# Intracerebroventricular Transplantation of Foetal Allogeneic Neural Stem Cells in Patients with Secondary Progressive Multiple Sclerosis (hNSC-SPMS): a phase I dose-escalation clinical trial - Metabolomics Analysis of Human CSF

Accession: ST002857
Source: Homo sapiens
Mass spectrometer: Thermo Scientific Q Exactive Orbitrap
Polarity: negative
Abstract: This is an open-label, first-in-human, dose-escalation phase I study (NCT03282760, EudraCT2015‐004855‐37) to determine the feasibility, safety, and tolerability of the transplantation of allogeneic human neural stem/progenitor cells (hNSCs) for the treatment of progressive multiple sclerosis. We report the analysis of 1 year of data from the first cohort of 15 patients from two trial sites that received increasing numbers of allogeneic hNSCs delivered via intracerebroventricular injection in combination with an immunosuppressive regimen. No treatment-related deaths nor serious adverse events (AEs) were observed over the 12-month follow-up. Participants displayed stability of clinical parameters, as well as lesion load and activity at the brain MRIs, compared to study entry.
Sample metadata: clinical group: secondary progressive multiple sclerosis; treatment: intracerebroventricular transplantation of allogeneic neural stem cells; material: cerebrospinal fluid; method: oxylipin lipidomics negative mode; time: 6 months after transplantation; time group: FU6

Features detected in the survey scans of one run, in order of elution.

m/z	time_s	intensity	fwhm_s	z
436.970	197	5.3e4	1	-
559.997	197	4.9e4	2	-
405.089	197	4.8e4	2	-
297.581	197	4.8e4	1	-
364.931	197	4.7e4	1	-
397.003	197	4.3e4	2	-
405.053	197	4.0e4	2	-
401.951	197	3.8e4	3	-
393.053	197	3.7e4	2	-
507.031	197	3.6e4	1	-
282.995	197	3.5e4	2	-
377.004	197	3.4e4	2	-
355.029	197	3.2e4	1	-
486.950	197	3.1e4	2	-
443.899	197	2.9e4	2	-
210.955	197	2.8e4	2	-
280.988	197	2.6e4	2	-
409.932	197	2.6e4	1	-
433.007	197	2.5e4	2	-
487.948	197	2.4e4	2	-
484.949	197	2.4e4	2	-
468.977	197	2.4e4	1	-
461.960	197	1.5e5	2	1
287.045	197	1.4e5	2	-
180.973	197	1.2e5	72	-
227.986	197	8.8e4	2	-
419.961	197	7.8e4	2	-
420.958	197	4.8e4	2	-
408.931	197	4.3e4	2	-
451.931	197	3.9e4	2	-
447.064	197	3.5e4	5	-
215.004	197	3.4e4	3	-
247.983	197	3.0e4	68	-
367.034	197	2.7e4	2	-
387.098	197	2.4e4	5	-
390.077	197	2.4e4	25	-
433.965	197	2.3e4	2	-
415.014	197	2.2e4	1	-
227.165	198	1.1e5	9	-
204.980	198	2.5e4	62	-
283.192	198	2.4e4	25	-
191.107	198	3.3e4	5	-
261.099	199	3.1e4	8	-
204.940	199	2.4e4	71	-
177.091	200	3.7e4	4	-
264.030	200	3.1e4	44	-
285.207	200	3.0e4	10	-
172.829	200	2.5e4	5	-
175.959	200	3.3e4	91	-
374.245	200	3.0e4	2	-
420.251	200	2.5e4	2	-
585.981	201	2.7e4	5	-
329.234	202	2.0e5	3	1
655.160	202	9.2e4	108	-
146.922	203	1.2e5	1	-
159.893	203	7.3e4	73	-
464.113	203	1.7e5	134	-
269.213	203	1.4e5	149	-
243.035	203	3.1e5	3	-
600.026	203	2.4e5	4	-
277.034	203	2.3e5	4	-
203.059	203	1.9e5	7	-
485.997	203	1.8e5	2	-
374.954	203	1.3e5	8	-
307.035	204	3.5e5	5	-
530.042	204	2.7e5	3	-
463.234	204	2.4e5	4	-
608.037	204	2.2e5	3	-
381.966	204	2.1e5	5	-
374.045	204	2.0e5	3	-
192.981	204	1.9e5	3	-
357.014	204	1.8e5	3	-
601.026	204	1.7e5	3	-
382.949	204	1.6e5	4	-
375.024	204	1.6e5	6	-
383.010	204	1.5e5	3	-
164.927	204	1.5e5	102	-
154.086	204	1.2e5	2	-
143.070	204	1.1e5	182	-
166.043	204	1.0e5	3	-
242.038	204	3.1e5	3	-
223.676	204	3.0e5	2	-
310.989	204	3.0e5	3	-
150.008	204	2.9e5	3	-
221.048	204	2.2e5	3	-
581.141	204	1.7e5	126	-
422.190	204	1.6e5	7	-
439.922	204	1.6e5	3	-
336.989	204	1.6e5	4	-
449.952	204	1.5e5	3	-
150.988	204	1.2e5	3	-
328.956	204	3.4e5	6	-
351.034	204	2.5e5	3	-
158.978	204	1.5e5	160	-
173.117	204	1.1e5	4	-
484.999	205	3.0e5	5	-
340.982	205	1.9e5	5	-
185.118	205	1.4e5	110	-
126.055	205	9.9e4	6	-
382.003	205	2.1e5	9	-
307.047	205	1.4e5	3	-
330.029	205	1.1e5	2	-
130.040	205	1.7e5	21	-
327.034	205	9.8e4	3	-
159.065	205	9.4e4	2	-
433.964	206	1.5e5	4	-
423.935	206	1.1e5	5	-
499.090	206	9.9e4	25	-
154.086	206	7.1e4	2	-
363.925	206	2.5e5	10	-
365.921	206	1.9e5	7	-
485.996	206	7.1e4	4	-
329.955	206	6.6e4	2	-
330.953	206	1.8e5	3	-
430.006	206	1.1e5	6	-
224.671	206	9.9e4	2	-
240.447	206	8.1e4	2	-
106.040	206	7.6e4	60	-
356.029	206	7.5e4	2	-
303.030	206	6.5e4	2	-
125.071	206	5.0e4	2	-
380.949	206	4.5e4	2	-
375.950	206	2.2e5	8	-
451.969	206	4.5e4	3	-
171.027	207	8.8e4	35	-
342.982	207	6.1e4	2	-
367.918	207	6.1e4	3	-
149.936	207	5.5e4	21	-
138.055	207	4.5e4	19	-
379.987	207	3.7e4	2	-
117.927	207	2.0e5	27	-
582.141	207	8.5e4	15	-
170.832	207	6.5e4	10	-
396.019	207	5.7e4	3	-
730.179	207	3.8e4	6	-
183.113	207	3.4e4	17	-
143.034	207	2.8e4	4	-
102.932	207	4.0e4	2	-
151.087	207	3.2e4	9	-
447.082	207	2.7e4	2	-
114.935	207	2.7e4	16	-
150.914	207	2.3e4	10	-
243.160	208	2.2e5	5	-
224.379	208	7.0e4	4	-
498.093	208	6.5e4	18	-
199.941	208	5.6e4	19	-
302.985	208	5.6e4	2	-
147.920	208	4.3e4	15	-
181.098	208	4.1e4	2	-
172.829	208	3.2e4	7	-
104.953	208	2.7e4	4	-
145.941	208	2.7e4	13	-
224.676	208	2.7e4	3	-
160.974	208	2.2e4	3	-
156.894	208	7.7e4	26	-
331.026	208	3.2e4	2	-
178.948	208	3.0e4	6	-
494.110	208	1.8e5	2	1
346.054	208	1.6e5	3	-
216.124	208	5.0e4	30	-
201.076	208	3.7e4	4	-
269.151	208	3.5e4	6	-
530.086	208	3.1e4	3	-
336.025	208	3.0e4	3	-
255.134	208	2.6e4	2	-
210.950	208	2.6e4	9	-
310.931	208	2.5e4	7	-
202.108	208	2.3e4	15	-
164.956	208	2.2e4	14	-
213.113	209	3.9e4	3	-
286.970	209	3.6e4	3	-
193.098	209	3.1e4	5	-
130.982	209	3.1e4	16	-
194.049	209	2.7e4	18	-
141.055	209	2.5e4	15	-
162.838	209	2.5e4	11	-
165.018	209	4.0e4	26	-
239.165	209	3.6e4	3	-
180.899	209	2.9e4	10	-
144.066	209	2.9e4	55	-
214.153	209	2.9e4	7	-
327.993	209	2.6e4	2	-
127.014	209	2.6e4	22	-
285.942	209	2.5e4	13	-
183.138	209	2.5e4	3	-
119.060	209	2.4e4	3	-
134.893	209	6.6e4	23	-
102.947	209	5.7e4	11	-
148.051	209	3.2e4	28	-
232.988	209	3.1e4	13	-
145.061	209	2.9e4	10	-
197.093	209	2.6e4	51	-
392.078	209	2.6e4	2	-
357.983	209	2.2e4	2	-
497.093	210	1.5e5	25	-
247.170	210	7.1e4	3	-
231.932	210	4.1e4	16	-
179.070	210	3.5e4	25	-
102.932	210	3.2e4	2	-
136.909	210	3.2e4	11	-
114.018	210	2.9e4	15	-
204.966	210	2.7e4	6	-
182.118	210	2.6e4	10	-
197.118	210	2.3e4	30	-
355.945	210	2.3e4	15	-
160.892	210	7.9e4	25	-
374.045	210	6.2e4	3	-
156.998	210	3.2e4	15	-
224.671	210	3.1e4	2	-
139.087	210	2.5e4	8	-
213.076	210	2.3e4	2	-
339.919	210	2.2e4	15	-
286.065	210	2.2e4	3	-
269.176	210	2.2e4	6	-
146.922	210	7.9e4	3	-
158.892	210	5.1e4	24	-
375.042	210	4.4e4	2	-
193.926	210	3.8e4	17	-
289.937	211	1.7e5	19	-
270.208	211	1.3e5	2	1
187.133	211	1.2e5	6	-
162.892	211	1.0e5	26	-
145.930	211	6.7e4	12	-
161.893	211	4.7e4	24	-
239.949	211	3.8e4	12	-
261.942	211	3.5e4	11	-
127.869	211	3.3e4	11	-
754.096	211	3.0e4	3	-
255.122	211	2.4e4	3	-
146.938	211	1.5e5	12	-
223.380	211	1.0e5	1	-
235.944	211	8.0e4	12	-
443.281	211	4.3e4	2	-
221.983	211	3.4e4	15	-
101.023	211	3.0e4	10	-
445.296	211	3.0e4	2	-
102.932	211	2.6e4	1	-
250.981	211	2.4e4	14	-
198.941	211	2.3e4	4	-
173.030	211	2.6e4	8	-
194.924	211	2.5e4	9	-
190.928	212	1.0e5	12	-
224.165	212	9.3e4	2	-
123.055	212	8.3e4	61	-
227.129	212	5.6e4	6	-
118.926	212	4.5e4	4	-
327.218	212	3.5e4	7	-
160.841	212	3.1e4	10	-
136.893	212	2.8e4	22	-
267.929	212	2.3e4	14	-
178.977	212	1.1e5	15	-
255.160	212	5.3e4	7	-
207.931	212	4.3e4	15	-
132.056	212	3.1e4	18	-
573.109	212	2.4e4	26	-
320.887	212	2.2e4	9	-
152.978	212	4.3e4	12	-
202.939	212	2.9e4	21	-
223.376	213	2.0e5	2	-
146.922	213	6.8e4	22	-
123.901	213	5.6e4	13	-
127.039	213	4.1e4	4	-
505.093	213	3.7e4	2	-
245.947	213	3.3e4	12	-
247.983	213	2.9e4	13	-
358.014	213	2.6e4	1	-
249.978	213	3.1e5	16	-
222.679	213	1.5e5	2	-
515.122	213	1.2e5	3	1
318.265	213	3.7e4	2	-
376.025	213	3.1e4	3	-
147.055	213	2.7e4	29	-
357.924	213	2.7e4	15	-
204.980	213	2.7e4	10	-
135.055	213	2.6e4	26	-
191.946	213	2.5e4	16	-
225.915	213	2.3e4	12	-
207.113	213	2.2e4	5	-
180.973	214	7.7e4	18	-
431.265	214	3.3e4	2	-
303.989	214	1.2e5	22	-
206.972	214	4.6e4	10	-
182.921	214	2.4e4	5	-
572.112	214	2.3e4	14	-
459.203	214	1.9e5	2	1
235.926	214	8.1e4	15	-
191.107	214	4.6e4	5	-
500.090	214	3.1e4	24	-
309.171	214	3.0e4	3	-
171.946	214	2.2e4	16	-
211.133	215	5.0e4	11	-
403.946	215	4.8e4	4	-
253.955	215	4.4e4	11	-
124.050	215	3.8e4	23	-
208.976	215	3.2e4	3	-
413.975	215	3.0e4	3	-
405.943	215	2.6e4	2	-
199.022	215	2.3e4	11	-
227.004	215	3.1e5	4	-
195.138	215	1.1e5	3	-
103.919	215	4.4e4	14	-
118.925	215	4.0e4	2	-
292.995	215	3.6e4	3	-
167.143	215	2.4e4	1	-
351.034	215	1.8e5	4	1
405.090	215	3.3e4	4	-
439.923	215	2.6e4	3	-
229.180	216	5.9e4	3	-
117.018	216	3.9e4	33	-
161.961	216	2.2e4	21	-
417.980	216	2.1e4	5	-
223.375	216	1.6e5	2	-
315.058	216	1.2e5	4	1
361.064	216	5.2e4	4	-
209.154	216	3.9e4	5	-
243.018	216	2.9e4	2	-
223.170	216	2.9e4	10	-
122.893	216	2.7e4	15	-
247.170	216	2.5e4	3	-
247.963	216	2.4e4	13	-
222.679	216	1.5e5	3	-
238.672	216	7.4e4	3	-
267.161	216	3.4e4	12	-
601.323	217	8.0e4	3	1
264.030	217	2.9e4	15	-
221.082	217	2.5e5	3	1
449.150	217	6.5e4	2	-
325.250	217	6.4e4	3	-
239.903	217	4.4e4	14	-
289.069	217	3.9e4	3	-
223.133	217	3.7e4	3	-
164.895	218	4.5e4	25	-
513.284	218	4.5e4	3	-
419.051	218	4.1e4	3	-
427.032	218	3.6e4	2	-
533.239	218	2.7e4	3	-
481.272	218	2.4e4	2	-
222.684	218	6.6e4	5	-
238.677	218	3.4e4	6	-
205.988	218	2.8e4	15	-
249.153	218	2.3e4	13	-
151.005	219	9.6e4	4	-
150.012	219	4.5e4	4	-
150.988	219	4.0e4	3	-
167.019	219	1.6e5	2	-
150.008	219	1.4e5	4	-
187.097	219	1.2e5	25	-
286.065	219	6.1e4	3	-
287.062	219	5.7e4	2	-
251.129	219	3.0e4	3	-
225.113	220	6.3e4	3	-
269.131	220	5.0e4	5	-
307.117	220	4.0e4	3	-
167.143	220	2.2e4	3	-
239.129	220	2.5e5	3	1
583.257	220	3.5e4	2	-
127.039	220	3.4e4	6	-
339.182	220	2.5e4	3	-
159.893	220	6.3e4	25	-
401.254	220	2.7e4	3	-
451.023	221	4.3e4	3	-
315.137	222	4.9e4	3	-
132.922	222	2.4e4	33	-
448.307	222	5.3e4	2	-
273.171	222	5.0e4	6	-
167.082	222	3.4e4	56	-
222.679	223	9.2e4	4	-
501.205	223	5.8e4	4	-
283.111	223	1.7e5	2	1
279.127	223	4.0e4	2	-
346.177	223	2.8e4	2	-
253.144	223	2.6e4	23	-
174.001	223	2.3e4	19	-
329.234	224	2.2e5	3	1
309.171	224	1.3e5	2	-
626.107	224	6.1e4	3	1
551.148	224	4.9e4	24	1
201.113	224	4.7e4	31	-
548.090	224	4.2e4	3	-
318.037	224	2.4e4	18	-
608.102	224	2.3e4	3	-
217.108	224	2.3e4	8	-
556.104	224	2.2e4	2	-
502.209	224	2.2e4	4	-
562.126	224	2.2e4	1	-
100.932	224	3.1e5	38	-
558.119	224	3.0e5	2	1
301.023	224	3.0e5	2	-
227.165	224	2.9e5	4	1
375.025	224	2.8e5	2	1
255.233	224	2.6e5	5	1
367.029	224	2.2e5	2	1
503.229	224	1.9e5	2	1
241.002	224	1.4e5	2	-
421.084	224	1.3e5	2	1
282.995	224	1.0e5	2	-
301.006	224	9.2e4	3	-
259.013	224	8.7e4	1	-
669.438	224	7.8e4	2	1
323.221	224	7.5e4	2	-
